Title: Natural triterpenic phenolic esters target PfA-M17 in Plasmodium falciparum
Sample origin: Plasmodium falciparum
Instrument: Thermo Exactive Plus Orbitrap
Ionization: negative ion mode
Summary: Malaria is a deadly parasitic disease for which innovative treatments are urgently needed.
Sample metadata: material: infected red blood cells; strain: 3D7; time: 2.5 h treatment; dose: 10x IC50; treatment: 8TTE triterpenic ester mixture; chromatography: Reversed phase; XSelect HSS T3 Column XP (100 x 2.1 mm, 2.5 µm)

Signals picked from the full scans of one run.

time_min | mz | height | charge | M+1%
1.94 | 87.045 | 5.6e6 | - | -
1.96 | 87.045 | 5.7e6 | - | -
2.03 | 87.045 | 5.5e6 | - | -
2.06 | 387.117 | 9.8e6 | 1 | 14
2.07 | 148.043 | 3.0e7 | - | -
2.11 | 87.045 | 6.0e6 | - | -
2.14 | 141.017 | 1.7e7 | - | -
2.17 | 87.045 | 5.6e6 | - | -
2.22 | 87.045 | 5.9e6 | - | -
2.26 | 141.017 | 1.5e7 | - | -
2.31 | 87.045 | 5.7e6 | - | -
2.44 | 87.045 | 6.1e6 | - | -
2.48 | 141.017 | 9.5e6 | - | -
2.50 | 141.017 | 1.3e7 | - | -
2.50 | 189.051 | 6.7e6 | 1 | 7
2.53 | 130.087 | 1.6e8 | 1 | 1
2.56 | 253.086 | 7.0e6 | 1 | 9
2.57 | 130.087 | 2.0e8 | 1 | 7
2.57 | 87.045 | 5.5e6 | - | -
2.59 | 283.163 | 6.9e6 | 1 | 14
2.60 | 131.090 | 1.3e7 | 1 | 2
2.63 | 130.087 | 1.7e8 | 1 | 7
2.63 | 141.016 | 6.5e6 | - | -
2.63 | 212.090 | 6.1e6 | 1 | 10
2.71 | 141.017 | 6.7e6 | - | -
2.77 | 146.045 | 1.2e8 | 1 | 7
2.77 | 130.087 | 1.2e8 | 1 | 0
2.77 | 128.035 | 1.0e7 | - | -
2.79 | 130.087 | 1.3e8 | 1 | 0
2.81 | 87.045 | 5.7e6 | - | -
2.83 | 87.045 | 5.5e6 | - | -
2.84 | 180.066 | 2.9e7 | 1 | 10
2.85 | 130.087 | 1.0e8 | - | -
2.87 | 128.035 | 2.1e7 | - | -
2.88 | 315.080 | 9.9e6 | 1 | 12
2.89 | 146.045 | 4.6e8 | 1 | 6
2.89 | 229.082 | 6.5e6 | - | -
2.89 | 87.045 | 5.8e6 | 1 | 6
2.91 | 128.035 | 2.3e7 | - | -
2.95 | 148.049 | 6.0e6 | - | -
2.96 | 229.082 | 9.8e6 | 1 | 1
2.97 | 128.035 | 3.3e7 | - | -
2.98 | 146.045 | 6.6e8 | 1 | 0
2.98 | 147.048 | 4.1e7 | - | -
2.98 | 293.098 | 1.7e7 | - | -
2.98 | 87.045 | 5.7e6 | - | -
3.03 | 146.045 | 5.2e8 | - | -
3.03 | 128.035 | 2.4e7 | 1 | 4
3.05 | 128.035 | 3.2e7 | 1 | 3
3.05 | 135.031 | 1.2e7 | 1 | 5
3.06 | 147.048 | 2.2e7 | - | -
3.10 | 135.031 | 1.2e7 | - | -
3.14 | 135.031 | 7.1e6 | - | -
3.19 | 128.035 | 6.8e6 | - | -
3.25 | 146.045 | 6.4e7 | - | -
3.45 | 132.030 | 5.6e6 | - | -
3.48 | 132.030 | 1.7e7 | 1 | 7
3.54 | 146.045 | 5.6e6 | - | -
3.63 | 132.030 | 1.3e8 | 1 | 0
3.70 | 132.030 | 1.8e8 | 1 | 3
3.76 | 132.030 | 1.8e8 | 1 | 0
3.76 | 133.033 | 7.9e6 | 1 | 16
3.76 | 137.040 | 7.4e6 | - | -
3.78 | 132.030 | 1.8e8 | 1 | 0
3.78 | 133.033 | 7.9e6 | - | -
3.79 | 287.049 | 6.2e6 | 1 | 9
3.94 | 132.030 | 7.3e7 | - | -
3.96 | 132.030 | 9.2e7 | - | -
4.07 | 132.030 | 1.9e7 | - | -
4.12 | 132.030 | 1.2e7 | - | -
4.60 | 87.045 | 5.7e6 | - | -
4.98 | 87.045 | 5.5e6 | - | -
5.03 | 445.052 | 2.8e7 | 1 | 12
5.33 | 241.011 | 1.3e7 | 1 | 7
5.37 | 195.050 | 5.1e7 | 1 | 7
5.40 | 135.030 | 9.9e6 | 1 | 4
5.42 | 135.030 | 1.1e7 | 1 | 4
5.44 | 135.030 | 1.1e7 | 1 | 4
5.56 | 247.093 | 8.0e6 | 1 | 10
5.97 | 194.946 | 2.5e7 | - | -
5.97 | 176.935 | 6.0e6 | - | -
6.02 | 176.935 | 1.2e7 | - | -
6.04 | 96.969 | 7.8e7 | - | -
6.06 | 96.969 | 9.9e7 | - | -
6.08 | 96.969 | 1.0e8 | - | -
6.10 | 96.969 | 1.5e8 | - | -
6.17 | 96.969 | 1.9e8 | - | -
6.17 | 96.969 | 1.8e8 | - | -
6.19 | 176.935 | 3.8e7 | - | -
6.19 | 87.045 | 5.7e6 | - | -
6.21 | 96.969 | 2.5e8 | - | -
6.23 | 96.969 | 2.6e8 | - | -
6.25 | 194.946 | 1.4e8 | - | -
6.25 | 176.935 | 4.5e7 | - | -
6.25 | 87.045 | 6.0e6 | - | -
6.27 | 96.969 | 3.1e8 | - | -
6.29 | 96.969 | 3.0e8 | - | -
6.30 | 164.071 | 1.1e7 | - | -
6.31 | 96.969 | 3.2e8 | - | -
6.32 | 176.935 | 5.0e7 | - | -
6.33 | 96.969 | 3.3e8 | - | -
6.36 | 96.969 | 4.0e8 | - | -
6.38 | 96.969 | 3.8e8 | - | -
6.38 | 164.071 | 1.6e7 | 1 | 10
6.38 | 87.045 | 6.2e6 | - | -
6.39 | 176.935 | 6.2e7 | - | -
6.39 | 87.045 | 5.7e6 | - | -
6.42 | 96.970 | 7.7e6 | - | -
6.45 | 96.969 | 4.5e8 | - | -
6.48 | 176.935 | 7.1e7 | - | -
6.48 | 87.045 | 6.5e6 | - | -
6.49 | 96.969 | 4.6e8 | - | -
6.49 | 87.045 | 6.1e6 | - | -
6.50 | 96.969 | 4.4e8 | - | -
6.52 | 96.969 | 4.8e8 | - | -
6.55 | 96.969 | 4.6e8 | - | -
6.58 | 194.946 | 2.5e8 | - | -
6.59 | 96.969 | 4.8e8 | - | -
6.59 | 87.045 | 5.9e6 | - | -
6.61 | 96.969 | 4.9e8 | - | -
6.62 | 87.045 | 7.0e6 | - | -
6.63 | 96.969 | 4.9e8 | - | -
6.63 | 194.946 | 2.6e8 | 1 | 0
6.63 | 176.935 | 6.2e7 | - | -
6.65 | 87.045 | 6.2e6 | - | -
6.66 | 96.969 | 4.8e8 | 1 | 0
6.71 | 96.969 | 4.8e8 | - | -
6.72 | 96.969 | 4.7e8 | - | -
6.72 | 194.946 | 2.8e8 | - | -
6.72 | 176.935 | 6.5e7 | - | -
6.73 | 488.876 | 1.0e7 | - | -
6.75 | 96.969 | 4.7e8 | - | -
6.76 | 194.946 | 2.8e8 | - | -
6.76 | 176.935 | 6.5e7 | 1 | 0
6.77 | 87.045 | 6.8e6 | - | -
6.78 | 390.899 | 3.5e7 | - | -
6.80 | 87.045 | 6.0e6 | - | -
6.82 | 96.969 | 4.1e8 | - | -
6.84 | 96.969 | 4.3e8 | - | -
6.84 | 194.946 | 2.8e8 | 1 | 0
6.84 | 176.935 | 6.7e7 | - | -
6.86 | 96.969 | 4.0e8 | - | -
6.88 | 96.969 | 4.1e8 | 1 | 0
6.88 | 292.923 | 1.4e8 | - | -
6.88 | 87.045 | 6.0e6 | - | -
6.91 | 87.045 | 6.6e6 | - | -
6.94 | 96.968 | 6.2e6 | - | -
6.99 | 96.969 | 3.3e8 | - | -
7.01 | 96.969 | 3.2e8 | - | -
7.02 | 87.045 | 6.2e6 | - | -
7.12 | 259.022 | 2.7e7 | 1 | 7
7.14 | 96.969 | 2.2e8 | - | -
7.16 | 356.998 | 1.4e7 | 1 | 7
7.16 | 454.975 | 6.7e6 | 1 | 7
7.18 | 96.969 | 1.9e8 | - | -
7.25 | 96.969 | 1.8e8 | 1 | 0
7.27 | 87.045 | 6.1e6 | - | -
7.28 | 96.969 | 1.7e8 | - | -
7.31 | 96.969 | 1.7e8 | - | -
7.33 | 96.969 | 1.5e8 | - | -
7.34 | 96.969 | 1.4e8 | - | -
7.34 | 87.045 | 6.0e6 | - | -
7.36 | 96.969 | 1.3e8 | - | -
7.38 | 96.969 | 1.1e8 | - | -
7.40 | 96.969 | 1.0e8 | - | -
7.43 | 96.969 | 7.3e7 | - | -
7.44 | 96.969 | 6.2e7 | - | -
7.53 | 96.969 | 3.0e7 | - | -
7.53 | 87.045 | 5.8e6 | - | -
7.54 | 289.032 | 1.5e7 | 1 | 8
7.58 | 304.114 | 1.0e7 | 1 | 12
7.59 | 87.045 | 6.2e6 | - | -
7.60 | 259.022 | 1.8e7 | 1 | 7
7.62 | 229.011 | 1.1e7 | 1 | 6
7.64 | 96.969 | 2.3e7 | - | -
7.66 | 96.969 | 1.7e7 | - | -
7.69 | 96.969 | 1.5e7 | - | -
7.79 | 171.006 | 6.9e7 | 1 | 0
7.79 | 197.807 | 9.4e6 | 1 | 3
7.79 | 195.810 | 7.8e6 | 1 | 2
7.90 | 89.024 | 7.2e7 | 1 | 0
7.91 | 89.024 | 9.6e7 | 1 | 0
7.92 | 89.024 | 1.2e8 | 1 | 0
7.92 | 146.045 | 1.4e7 | 1 | 0
7.92 | 184.001 | 1.1e7 | 1 | 3
7.94 | 89.024 | 1.3e8 | 1 | 0
7.95 | 89.024 | 1.2e8 | 1 | 0
8.07 | 256.160 | 3.2e7 | 1 | 13
8.10 | 87.045 | 5.5e6 | - | -
8.20 | 89.024 | 6.7e6 | - | -
8.21 | 128.035 | 9.0e7 | 1 | 0
8.21 | 200.097 | 7.7e6 | 1 | 10
8.22 | 144.030 | 2.7e7 | 1 | 0
8.22 | 110.985 | 7.6e6 | 1 | 1
8.22 | 87.045 | 6.0e6 | - | -
8.23 | 128.035 | 1.2e8 | 1 | 0
8.23 | 126.019 | 1.6e7 | 1 | 5
8.23 | 164.012 | 6.3e6 | 1 | 6
8.24 | 128.035 | 1.1e8 | 1 | 0
8.24 | 129.038 | 6.5e6 | 1 | 2
8.26 | 126.019 | 1.7e7 | - | -
8.29 | 87.045 | 5.9e6 | - | -
8.35 | 89.024 | 7.7e6 | - | -
8.41 | 87.045 | 6.7e6 | - | -
8.48 | 141.017 | 6.8e6 | - | -
8.48 | 87.045 | 6.3e6 | - | -
8.48 | 89.024 | 6.2e6 | - | -
8.48 | 203.082 | 6.1e6 | 1 | 12
8.51 | 87.045 | 6.5e6 | - | -
8.56 | 141.017 | 7.7e6 | - | -
8.58 | 141.017 | 8.9e6 | - | -
8.58 | 87.045 | 6.8e6 | - | -
8.59 | 247.093 | 1.5e7 | 1 | 10
8.61 | 87.045 | 6.9e6 | - | -
8.64 | 87.045 | 6.8e6 | - | -
8.73 | 306.076 | 1.4e8 | 1 | 12
8.75 | 87.045 | 6.6e6 | - | -
8.77 | 87.045 | 7.5e6 | - | -
8.88 | 141.017 | 1.4e7 | - | -
8.93 | 141.017 | 1.4e7 | - | -
8.96 | 87.045 | 8.3e6 | - | -
9.06 | 87.045 | 7.2e6 | - | -
9.08 | 141.017 | 1.6e7 | - | -
9.11 | 141.017 | 1.7e7 | - | -
9.11 | 87.045 | 7.9e6 | - | -
9.20 | 124.984 | 8.9e6 | - | -
9.23 | 124.984 | 1.7e7 | 1 | 0
9.26 | 124.984 | 1.7e7 | 1 | 0
9.27 | 87.045 | 6.1e6 | - | -
9.28 | 87.045 | 6.2e6 | - | -
9.31 | 146.965 | 1.4e7 | - | -
9.37 | 155.009 | 7.1e6 | 1 | 5
9.39 | 155.009 | 7.4e6 | 1 | 5
9.42 | 103.040 | 6.1e6 | - | -
9.46 | 141.017 | 2.1e7 | 1 | 5
9.46 | 87.045 | 8.4e6 | - | -
9.47 | 103.040 | 7.4e6 | 1 | 4
9.48 | 87.008 | 8.2e6 | - | -
9.53 | 141.017 | 1.9e7 | - | -
9.61 | 249.055 | 1.2e7 | 1 | 9
9.62 | 141.017 | 1.2e7 | - | -
9.68 | 169.012 | 6.4e6 | 1 | 6
9.71 | 317.057 | 9.5e6 | 1 | 9
9.71 | 197.006 | 6.5e6 | 1 | 7
9.84 | 662.100 | 5.5e7 | 1 | 24
9.84 | 662.601 | 8.1e6 | 1 | 9
9.95 | 214.181 | 1.8e7 | - | -
10.02 | 141.017 | 1.4e7 | 1 | 5
10.03 | 214.181 | 3.1e7 | - | -
10.07 | 214.181 | 3.4e7 | - | -
10.07 | 141.017 | 1.5e7 | - | -
10.14 | 323.028 | 5.7e7 | 1 | 10
10.14 | 214.181 | 3.9e7 | - | -
10.17 | 215.184 | 5.7e6 | - | -
10.20 | 141.017 | 1.5e7 | - | -
10.21 | 214.181 | 4.6e7 | - | -
10.21 | 296.184 | 5.7e6 | 1 | 15
10.22 | 141.017 | 1.3e7 | - | -
10.25 | 317.057 | 4.7e7 | 1 | 9
10.25 | 339.039 | 5.9e6 | 1 | 9
10.26 | 259.022 | 8.9e6 | 1 | 7
10.26 | 158.025 | 5.8e6 | 1 | 2
10.28 | 261.037 | 2.8e7 | - | -
10.29 | 217.002 | 1.1e7 | 1 | 8
10.31 | 347.039 | 1.6e7 | 1 | 11
10.31 | 362.050 | 6.2e6 | 1 | 11
10.32 | 261.037 | 5.0e7 | 1 | 7
10.49 | 141.017 | 9.9e6 | - | -
10.52 | 141.017 | 1.0e7 | - | -
10.60 | 141.017 | 9.1e6 | - | -
10.61 | 214.181 | 1.5e7 | - | -
10.73 | 141.017 | 9.3e6 | - | -
10.81 | 141.017 | 8.7e6 | - | -
10.83 | 214.181 | 2.1e7 | - | -
10.87 | 214.181 | 2.2e7 | 1 | 13
10.93 | 141.017 | 8.0e6 | - | -
10.94 | 117.019 | 2.9e7 | 1 | 3
10.95 | 117.019 | 4.5e7 | 1 | 2
10.98 | 117.019 | 8.3e7 | 1 | 0
10.99 | 117.019 | 8.0e7 | 1 | 0
11.01 | 117.019 | 8.5e7 | 1 | 0
11.19 | 214.181 | 2.8e7 | - | -
11.27 | 177.076 | 7.2e6 | 1 | 8
11.35 | 214.181 | 3.4e7 | - | -
11.35 | 141.017 | 8.1e6 | - | -
11.41 | 346.055 | 1.3e7 | 1 | 11
11.41 | 141.017 | 6.8e6 | - | -
11.45 | 214.181 | 3.3e7 | 1 | 13
11.52 | 141.017 | 7.2e6 | - | -
11.54 | 169.048 | 8.7e6 | - | -
11.59 | 169.048 | 1.2e7 | - | -
11.70 | 197.079 | 5.6e6 | - | -
11.72 | 169.048 | 1.8e7 | - | -
11.76 | 169.048 | 1.6e7 | - | -
11.76 | 261.072 | 6.2e6 | 1 | 9
11.77 | 233.102 | 2.2e7 | - | -
11.79 | 197.079 | 5.7e6 | 1 | 10
11.80 | 169.048 | 1.6e7 | - | -
11.87 | 233.102 | 2.4e7 | 1 | 11
11.87 | 261.134 | 1.4e7 | 1 | 13
11.87 | 173.081 | 1.1e7 | - | -
11.87 | 247.056 | 9.1e6 | 1 | 9
11.90 | 175.035 | 5.8e6 | - | -
11.92 | 132.030 | 6.2e6 | - | -
11.94 | 175.035 | 8.9e7 | 1 | 3
11.94 | 132.030 | 2.2e7 | - | -
11.99 | 175.035 | 1.7e8 | 1 | 6
11.99 | 132.030 | 4.2e7 | 1 | 0
12.00 | 351.079 | 1.7e7 | 1 | 12
12.09 | 173.082 | 1.4e7 | 1 | 9
12.10 | 261.134 | 1.2e7 | - | -
12.10 | 177.076 | 7.5e6 | 1 | 8
12.14 | 214.181 | 1.7e7 | 1 | 13
12.14 | 197.079 | 7.0e6 | 1 | 9
12.16 | 218.139 | 8.4e6 | - | -
12.17 | 169.048 | 1.9e7 | 1 | 7
12.19 | 246.170 | 7.1e6 | 1 | 15
12.20 | 133.014 | 1.6e7 | 1 | 17
12.20 | 169.048 | 1.5e7 | - | -
12.21 | 214.181 | 1.6e7 | 1 | 0
12.21 | 218.139 | 8.2e6 | - | -
12.24 | 115.003 | 1.5e7 | - | -
12.25 | 133.014 | 1.9e8 | 1 | 6
12.26 | 133.014 | 2.6e8 | 1 | 0
12.28 | 115.003 | 1.9e7 | 1 | 6
12.29 | 133.014 | 3.0e8 | 1 | 0
12.30 | 115.003 | 2.1e7 | 1 | 5
12.30 | 134.017 | 1.3e7 | 1 | 1
12.34 | 147.029 | 2.5e7 | 1 | 6
12.37 | 214.181 | 1.5e7 | - | -
12.38 | 147.030 | 2.8e7 | 1 | 5
12.38 | 528.266 | 1.3e7 | 1 | 25
12.42 | 214.181 | 1.6e7 | - | -
12.42 | 169.048 | 1.5e7 | - | -
12.42 | 246.170 | 5.8e6 | - | -
12.45 | 138.056 | 6.0e6 | - | -
12.48 | 138.056 | 1.1e7 | 1 | 8
12.52 | 169.048 | 1.3e7 | - | -
12.53 | 214.181 | 1.7e7 | - | -
12.53 | 218.139 | 8.4e6 | 1 | 12
12.56 | 191.092 | 6.3e7 | 1 | 9
12.57 | 214.181 | 1.7e7 | 1 | 0
12.60 | 141.017 | 6.5e6 | - | -
12.66 | 169.048 | 1.1e7 | - | -
12.72 | 261.072 | 6.3e7 | 1 | 10
12.73 | 275.088 | 1.4e7 | 1 | 12
12.77 | 231.062 | 1.1e7 | 1 | 9
12.77 | 188.056 | 8.9e6 | 1 | 8
12.77 | 151.040 | 8.1e6 | - | -
12.77 | 245.077 | 8.0e6 | 1 | 10
12.79 | 214.181 | 1.4e7 | - | -
12.80 | 169.048 | 9.3e6 | - | -
12.80 | 151.040 | 8.7e6 | 1 | 9
12.89 | 145.014 | 2.8e7 | - | -
12.93 | 145.014 | 3.7e7 | 1 | 7
12.97 | 173.081 | 7.6e6 | - | -
13.04 | 305.068 | 5.5e7 | 2 | 26
13.05 | 611.143 | 1.0e8 | 1 | 26
13.08 | 191.092 | 5.9e6 | - | -
13.09 | 214.181 | 8.4e6 | - | -
13.16 | 169.048 | 5.5e6 | 1 | 7
13.20 | 191.092 | 1.4e7 | 1 | 12
13.20 | 259.129 | 9.9e6 | 1 | 13
13.21 | 338.066 | 1.4e7 | 1 | 11
13.22 | 214.181 | 1.4e7 | 1 | 13
13.22 | 228.196 | 1.1e7 | - | -
13.26 | 354.061 | 1.5e7 | 1 | 11
13.31 | 191.092 | 8.4e7 | 1 | 8
13.31 | 191.020 | 3.7e7 | - | -
13.35 | 191.020 | 6.8e7 | 1 | 6
13.35 | 228.196 | 2.3e7 | 1 | 14
13.38 | 402.010 | 5.9e6 | 1 | 10
13.41 | 246.061 | 8.6e6 | 1 | 11
13.42 | 174.956 | 5.8e6 | - | -
13.51 | 275.017 | 1.5e7 | 1 | 7
13.51 | 174.956 | 8.8e6 | - | -
13.54 | 191.092 | 1.5e7 | - | -
13.59 | 338.988 | 4.0e7 | 1 | 7
13.60 | 174.956 | 1.6e8 | - | -
13.60 | 565.046 | 4.6e7 | 1 | 18
13.61 | 370.978 | 2.6e7 | 1 | 8
13.61 | 232.046 | 1.0e7 | 1 | 8
13.61 | 514.952 | 8.4e6 | 1 | 7
13.62 | 184.985 | 9.3e7 | 1 | 3
13.63 | 360.949 | 3.3e7 | 1 | 5
13.66 | 156.946 | 4.3e7 | 1 | 1
13.67 | 702.847 | 3.1e7 | 1 | 7
13.68 | 174.956 | 6.4e8 | 1 | 1
13.68 | 350.920 | 2.8e8 | 1 | 3
13.68 | 526.883 | 1.1e8 | 1 | 4
13.68 | 606.073 | 1.4e7 | 1 | 18
13.68 | 878.810 | 7.4e6 | 1 | 10
13.68 | 790.828 | 6.2e6 | 1 | 11
13.69 | 156.946 | 4.5e7 | 1 | 1
13.70 | 474.033 | 1.4e7 | 1 | 10
13.71 | 298.069 | 2.2e7 | 1 | 11
13.73 | 174.959 | 6.0e6 | - | -
13.74 | 173.009 | 5.2e7 | 1 | 6
13.75 | 246.061 | 6.5e7 | 1 | 10
13.77 | 191.092 | 8.8e6 | - | -
